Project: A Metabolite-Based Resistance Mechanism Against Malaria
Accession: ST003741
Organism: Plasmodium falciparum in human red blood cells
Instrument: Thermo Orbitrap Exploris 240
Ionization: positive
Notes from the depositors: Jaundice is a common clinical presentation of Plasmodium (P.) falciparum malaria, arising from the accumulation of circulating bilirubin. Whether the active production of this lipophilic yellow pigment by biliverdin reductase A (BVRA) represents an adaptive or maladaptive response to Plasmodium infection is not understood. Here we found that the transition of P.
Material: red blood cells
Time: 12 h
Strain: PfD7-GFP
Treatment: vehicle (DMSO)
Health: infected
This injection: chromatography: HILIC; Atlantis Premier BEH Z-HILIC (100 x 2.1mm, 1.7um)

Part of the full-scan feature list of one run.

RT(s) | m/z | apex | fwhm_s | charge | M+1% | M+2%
1003 | 423.9544 | 2.2e5 | 7 | - | - | -
1003 | 755.0492 | 2.2e5 | 5 | - | - | -
1003 | 899.9366 | 1.8e5 | 7 | - | - | -
1004 | 758.1994 | 5.2e5 | 21 | 2 | 66 | -
1004 | 845.0531 | 5.1e5 | 14 | - | - | -
1004 | 723.2388 | 5.1e5 | 6 | - | - | -
1004 | 800.6301 | 4.6e5 | 18 | 1 | 69 | -
1004 | 800.7339 | 4.2e5 | 14 | - | - | -
1004 | 893.6444 | 4.0e5 | 12 | - | - | -
1004 | 846.3291 | 3.9e5 | 11 | - | - | -
1004 | 803.9963 | 3.7e5 | 6 | - | - | -
1004 | 843.1104 | 3.6e5 | 11 | - | - | -
1004 | 894.8782 | 3.4e5 | 14 | 1 | 87 | -
1004 | 840.8326 | 3.2e5 | 31 | - | - | -
1004 | 794.5782 | 3.1e5 | 30 | - | - | -
1004 | 847.5509 | 2.9e5 | 9 | - | - | -
1004 | 800.8396 | 2.8e5 | 8 | - | - | -
1004 | 839.3322 | 2.8e5 | 14 | - | - | -
1004 | 192.0615 | 2.8e5 | 6 | - | - | -
1004 | 838.3309 | 2.7e5 | 24 | - | - | -
1004 | 112.0060 | 2.6e5 | 9 | - | - | -
1004 | 893.7605 | 2.6e5 | 12 | - | - | -
1004 | 801.6820 | 2.5e5 | 17 | - | - | -
1005 | 892.4689 | 4.7e5 | 15 | - | - | -
1005 | 842.9990 | 3.9e5 | 17 | - | - | -
1005 | 723.1924 | 3.5e5 | 14 | - | - | -
1005 | 885.5222 | 3.5e5 | 45 | - | - | -
1005 | 839.3867 | 3.2e5 | 43 | - | - | -
1005 | 837.8858 | 3.1e5 | 6 | 2 | 60 | -
1005 | 797.7888 | 2.8e5 | 10 | - | - | -
1005 | 849.2199 | 2.4e5 | 8 | - | - | -
1005 | 848.7732 | 2.3e5 | 12 | - | - | -
1005 | 848.6620 | 2.1e5 | 9 | - | - | -
1006 | 842.1650 | 5.3e5 | 5 | - | - | -
1006 | 844.9419 | 5.3e5 | 18 | - | - | -
1006 | 844.1636 | 4.4e5 | 10 | - | - | -
1006 | 760.4990 | 4.4e5 | 15 | 1 | 60 | -
1006 | 845.1639 | 4.3e5 | 14 | - | - | -
1006 | 890.3516 | 4.2e5 | 16 | - | - | -
1006 | 846.1631 | 4.1e5 | 11 | - | - | -
